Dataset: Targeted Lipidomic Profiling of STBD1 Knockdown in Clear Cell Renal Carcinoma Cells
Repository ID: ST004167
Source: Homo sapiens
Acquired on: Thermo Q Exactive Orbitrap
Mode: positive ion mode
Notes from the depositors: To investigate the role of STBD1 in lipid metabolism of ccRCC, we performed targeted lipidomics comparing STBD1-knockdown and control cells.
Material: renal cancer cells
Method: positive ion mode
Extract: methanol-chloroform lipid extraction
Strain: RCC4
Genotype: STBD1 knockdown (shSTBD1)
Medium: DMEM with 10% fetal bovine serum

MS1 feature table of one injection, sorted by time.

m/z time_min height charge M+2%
210.0794 0.75 2.1e7 - -
258.1100 0.75 1.1e7 - -
335.1057 0.75 1.2e6 - -
210.1335 0.77 1.1e8 - -
204.1231 0.77 1.5e6 - -
296.1692 0.77 1.1e6 - -
432.2802 0.77 9.9e5 - -
232.1154 0.79 5.3e7 1 -
280.0919 0.79 8.5e6 1 -
226.9512 0.79 3.2e6 - -
352.2317 0.79 3.1e6 - -
216.9226 0.79 2.0e6 - -
276.1418 0.79 1.4e6 - -
226.0448 0.79 1.2e6 - -
217.1044 0.79 9.9e5 - -
306.2636 0.82 7.0e6 - -
245.1357 0.82 5.3e6 - -
231.1201 0.82 1.7e6 - -
350.2899 0.82 1.0e6 - -
262.2375 0.84 1.9e7 - -
259.1514 0.84 5.8e6 - -
296.0658 0.84 1.2e6 - -
246.2426 0.89 4.9e7 1 -
290.2687 0.89 1.5e7 1 -
334.2949 0.89 3.8e6 - -
477.3800 0.94 1.3e7 1 -
473.2649 0.94 3.4e6 - -
454.3118 0.94 2.5e6 - -
382.7169 0.94 2.3e6 - -
452.0282 0.94 2.1e6 - -
453.1673 0.96 4.3e8 1 6
397.2009 0.96 2.2e7 1 -
867.3718 0.96 2.2e7 1 26
295.1176 0.96 2.1e7 - -
393.2858 0.96 4.7e6 - -
458.2538 0.96 4.4e6 - -
463.3643 0.96 3.9e6 - -
504.3226 0.96 3.0e6 - -
415.2114 0.97 1.5e9 1 4
432.2381 0.97 1.9e8 1 5
281.1382 0.97 5.3e7 1 -
846.4423 0.97 1.8e7 1 16
376.2591 0.97 6.9e6 - -
414.2120 0.97 5.9e6 - -
381.8323 0.97 5.0e6 - -
460.2523 0.97 4.5e6 - -
476.2913 0.97 1.6e6 - -
381.0588 0.97 1.3e6 - -
277.1069 1.00 3.3e6 - -
279.1226 1.00 3.2e6 - -
399.1720 1.00 2.4e6 - -
488.3007 1.02 1.7e7 1 7
406.3525 1.02 5.3e6 1 -
461.2728 1.02 4.1e6 - -
296.1209 1.02 3.9e6 - -
435.2467 1.02 1.5e6 - -
318.3002 1.03 1.2e8 1 3
437.1934 1.03 4.0e7 1 6
474.2850 1.03 2.4e7 1 -
418.2197 1.03 7.4e6 - -
851.3981 1.03 7.2e6 1 -
701.0120 1.03 4.6e6 - -
340.2821 1.03 3.2e6 - -
564.1934 1.03 1.4e6 - -
274.2738 1.04 3.0e8 1 2
502.3163 1.04 4.9e7 1 -
362.3263 1.04 3.0e7 1 -
516.3321 1.04 3.0e7 1 -
446.2536 1.04 1.5e7 1 -
459.2487 1.04 1.2e7 - -
283.3639 1.04 1.0e6 - -
644.4522 1.05 8.5e6 - -
460.2692 1.06 1.6e7 - -
273.7378 1.06 1.6e6 - -
384.3085 1.08 2.3e6 - -
230.2476 1.10 1.1e7 1 -
214.2527 1.10 3.4e6 - -
290.2688 1.13 1.2e7 1 -
200.2373 1.13 1.2e6 - -
304.2998 1.15 2.8e6 1 -
272.2583 1.18 5.1e6 1 -
256.2633 1.18 4.8e6 1 -
254.2477 1.18 1.3e6 - -
390.3576 1.23 7.3e6 1 3
346.3315 1.25 3.1e7 1 3
412.3397 1.25 1.6e6 1 -
302.3052 1.28 1.1e8 1 2
368.3134 1.28 2.2e6 1 -
258.2791 1.33 5.4e6 1 -
242.2840 1.35 1.0e6 1 -
318.3002 1.38 3.1e6 1 3
354.3367 1.52 1.7e6 1 4
300.2898 1.52 1.2e6 1 -
418.3890 1.63 2.7e6 1 4
374.3627 1.65 1.1e7 1 3
396.3448 1.65 1.2e6 1 4
330.3365 1.68 4.0e7 1 2
444.4047 1.73 1.5e6 1 6
342.3729 1.76 1.5e6 1 -
400.3784 1.79 8.2e6 1 4
496.3398 1.79 2.7e6 1 4
356.3521 1.81 2.5e7 1 3
522.3557 1.81 2.3e6 1 5
286.3103 1.81 2.1e6 1 -
618.3793 1.81 1.9e6 1 9
548.3009 1.81 1.8e6 1 7
632.3948 1.81 1.4e6 1 11
531.2742 1.84 8.4e6 1 7
529.3995 1.86 3.9e7 1 5
551.3814 1.86 8.8e6 1 5
528.3935 1.86 2.6e6 - -
567.3555 1.86 1.5e6 1 11
346.3316 1.86 1.1e6 1 -
487.3526 1.94 3.7e6 1 4
465.4530 1.94 2.0e6 1 4
637.3058 1.97 4.0e6 1 9
654.3323 1.97 3.4e6 1 8
659.2875 1.97 1.4e6 1 8
738.4260 1.97 1.2e6 1 9
402.3945 2.32 2.2e6 1 4
358.3681 2.38 9.1e6 1 3
355.3685 2.48 1.0e6 1 3
524.3719 2.51 1.7e6 1 5
270.3157 2.71 1.6e6 1 2
408.3087 2.87 3.5e6 1 4
228.1959 2.87 2.1e6 1 1
250.1778 2.87 1.2e6 1 -
228.1959 3.14 1.3e6 1 -
408.3087 3.17 1.2e6 1 4
413.3239 3.19 2.1e6 1 4
716.4014 4.20 1.6e6 1 16
391.2844 4.30 1.4e6 1 4
413.2664 4.33 6.4e6 1 4
456.4416 4.47 2.9e6 1 5
722.4309 4.76 6.0e6 1 10
638.3372 4.76 4.3e6 1 8
708.4152 4.76 2.6e6 1 10
665.3479 4.76 1.0e6 1 -
621.3107 4.79 9.3e6 1 8
643.2924 4.79 5.6e6 1 7
659.2663 4.79 1.2e6 1 11
473.3185 4.96 1.7e6 1 6
338.3417 5.54 5.8e6 1 3
484.4729 5.87 3.9e6 1 6
484.4728 6.06 2.6e6 1 6
670.4677 6.50 1.9e7 1 10
653.4413 6.50 1.1e7 1 9
740.5460 6.50 4.9e6 1 16
754.5616 6.50 4.1e6 1 16
726.5304 6.50 1.7e6 1 -
712.5184 6.50 1.4e6 1 12
697.4786 6.50 1.3e6 1 -
711.4944 6.50 1.3e6 1 -
339.2894 6.55 1.1e6 1 -
675.5441 6.85 1.8e6 1 10
556.5305 6.95 3.2e6 1 8
678.5072 7.01 4.9e6 1 9
445.1203 7.01 1.5e6 1 24
462.1467 7.01 1.2e6 1 24
701.5594 7.04 3.0e6 1 11
723.5415 7.04 1.0e6 1 9
512.5041 7.22 4.5e7 1 7
704.5226 7.22 4.1e6 1 10
625.5194 7.22 2.7e6 1 11
694.5229 7.25 1.7e6 1 10
730.5385 7.41 2.4e6 1 -
689.5597 7.47 1.2e6 1 9
570.5478 7.52 9.7e5 1 9
780.5540 7.66 6.5e6 1 -
802.5360 7.66 1.5e6 1 -
698.4992 7.71 1.3e7 1 12
782.5933 7.71 3.1e6 1 15
754.5623 7.71 1.4e6 1 -
681.4726 7.74 5.5e6 1 12
768.5778 7.74 3.7e6 1 16
739.5259 7.74 1.3e6 - -
725.5100 7.74 1.3e6 1 -
339.2893 7.79 2.2e6 1 3
1046.6601 7.82 2.8e6 1 21
1024.6784 7.82 1.5e6 1 22
778.5361 7.82 1.1e6 1 -
718.5382 7.85 2.0e6 1 -
764.5445 7.87 1.9e6 1 -
715.5823 7.87 1.3e6 1 -
570.5475 7.90 9.2e6 1 8
759.5882 7.90 1.9e6 1 10
708.5385 7.90 1.8e6 1 11
742.5612 7.90 1.6e6 1 -
804.5516 7.90 1.3e6 1 -
764.5220 8.06 3.3e6 1 24
725.5566 8.09 2.5e7 1 10
862.6252 8.09 1.8e7 1 16
577.5192 8.09 8.4e6 1 10
844.6142 8.09 3.8e6 1 -
828.5517 8.09 3.2e6 1 -
520.5089 8.09 3.1e6 1 -
538.5195 8.09 1.3e6 1 -
741.5285 8.09 1.2e6 1 -
1588.1804 8.09 1.2e6 - -
703.5750 8.11 2.3e8 1 10
